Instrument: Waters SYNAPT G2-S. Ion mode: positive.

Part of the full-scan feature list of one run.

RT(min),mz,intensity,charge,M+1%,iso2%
12.12,259.153,2.8e2,-,-,-
12.12,708.805,2.7e2,-,-,-
12.12,181.095,2.5e2,-,-,-
12.12,207.096,2.4e2,-,-,-
12.12,718.842,2.3e2,-,-,-
12.12,235.130,2.0e2,-,-,-
12.12,245.114,1.7e2,-,-,-
12.19,483.176,7.1e2,-,-,-
12.19,546.822,3.2e2,-,-,-
12.19,161.107,3.2e2,-,-,-
12.19,303.102,2.8e2,-,-,-
12.19,337.233,2.7e2,-,-,-
12.19,136.075,2.4e2,-,-,-
12.19,193.110,2.3e2,-,-,-
12.19,171.120,2.2e2,-,-,-
12.19,166.133,2.0e2,-,-,-
12.19,817.667,1.8e2,-,-,-
12.19,213.011,1.8e2,-,-,-
12.25,701.407,3.3e3,-,-,-
12.25,193.134,4.4e2,-,-,-
12.25,227.126,4.3e2,-,-,-
12.25,163.086,2.8e2,-,-,-
12.25,329.156,2.5e2,-,-,-
12.25,177.139,2.2e2,-,-,-
12.25,234.159,1.7e2,-,-,-
12.33,354.283,9.0e2,-,-,-
12.33,430.386,4.7e2,-,-,-
12.33,180.113,3.9e2,-,-,-
12.33,232.167,3.7e2,-,-,-
12.33,845.696,3.4e2,-,-,-
12.33,377.210,3.1e2,-,-,-
12.33,156.080,2.6e2,-,-,-
12.33,284.329,2.5e2,-,-,-
12.33,299.109,2.3e2,-,-,-
12.39,125.082,2.6e3,-,-,-
12.39,201.072,1.2e3,-,-,-
12.39,230.142,1.0e3,-,-,-
12.39,125.090,7.9e2,-,-,-
12.39,124.075,4.0e2,-,-,-
12.39,308.205,3.6e2,-,-,-
12.39,179.117,3.5e2,-,-,-
12.39,184.111,2.9e2,-,-,-
12.39,695.999,2.8e2,-,-,-
12.39,176.082,2.7e2,-,-,-
12.39,189.051,2.5e2,-,-,-
12.39,182.128,2.4e2,-,-,-
12.39,445.164,2.4e2,-,-,-
12.39,159.100,2.3e2,-,-,-
12.39,214.252,2.2e2,-,-,-
12.39,283.224,2.1e2,-,-,-
12.46,257.135,1.3e3,-,-,-
12.46,150.102,7.9e2,-,-,-
12.46,387.134,4.6e2,-,-,-
12.46,250.866,3.7e2,-,-,-
12.46,165.047,3.6e2,-,-,-
12.46,368.423,2.6e2,-,-,-
12.46,202.134,2.3e2,-,-,-
12.52,371.161,8.4e2,1,33,-
12.52,178.134,5.0e2,-,-,-
12.52,245.136,4.8e2,-,-,-
12.52,221.163,3.1e2,-,-,-
12.52,152.106,3.0e2,-,-,-
12.52,181.108,3.0e2,-,-,-
12.52,205.132,2.4e2,-,-,-
12.52,252.196,2.1e2,-,-,-
12.52,255.058,2.0e2,-,-,-
12.52,489.190,1.9e2,-,-,-
12.58,125.107,1.4e3,1,14,-
12.58,191.129,4.5e2,-,-,-
12.58,167.118,4.4e2,-,-,-
12.58,302.079,3.2e2,-,-,-
12.58,217.144,3.1e2,-,-,-
12.58,178.096,2.7e2,-,-,-
12.58,159.093,2.2e2,-,-,-
12.58,162.128,1.8e2,-,-,-
12.58,262.114,1.7e2,-,-,-
12.58,158.153,1.7e2,-,-,-
12.58,133.085,1.6e2,-,-,-
12.66,122.096,1.3e3,-,-,-
12.66,199.180,1.2e3,-,-,-
12.66,158.096,1.1e3,-,-,-
12.66,103.075,5.4e2,-,-,-
12.66,339.156,5.4e2,-,-,-
12.66,130.065,5.1e2,-,-,-
12.66,333.149,3.7e2,-,-,-
12.66,443.202,3.6e2,-,-,-
12.66,229.155,2.5e2,-,-,-
12.66,262.178,2.1e2,-,-,-
12.66,382.313,1.5e2,-,-,-
12.71,179.063,1.2e3,-,-,-
12.71,304.298,5.1e2,-,-,-
12.71,177.113,5.1e2,-,-,-
12.71,190.134,4.6e2,-,-,-
12.71,355.131,3.8e2,-,-,-
12.71,220.111,3.8e2,-,-,-
12.71,229.104,3.5e2,-,-,-
12.71,369.296,3.4e2,-,-,-
12.71,127.087,3.1e2,-,-,-
12.71,287.143,3.1e2,-,-,-
12.71,259.149,2.5e2,-,-,-
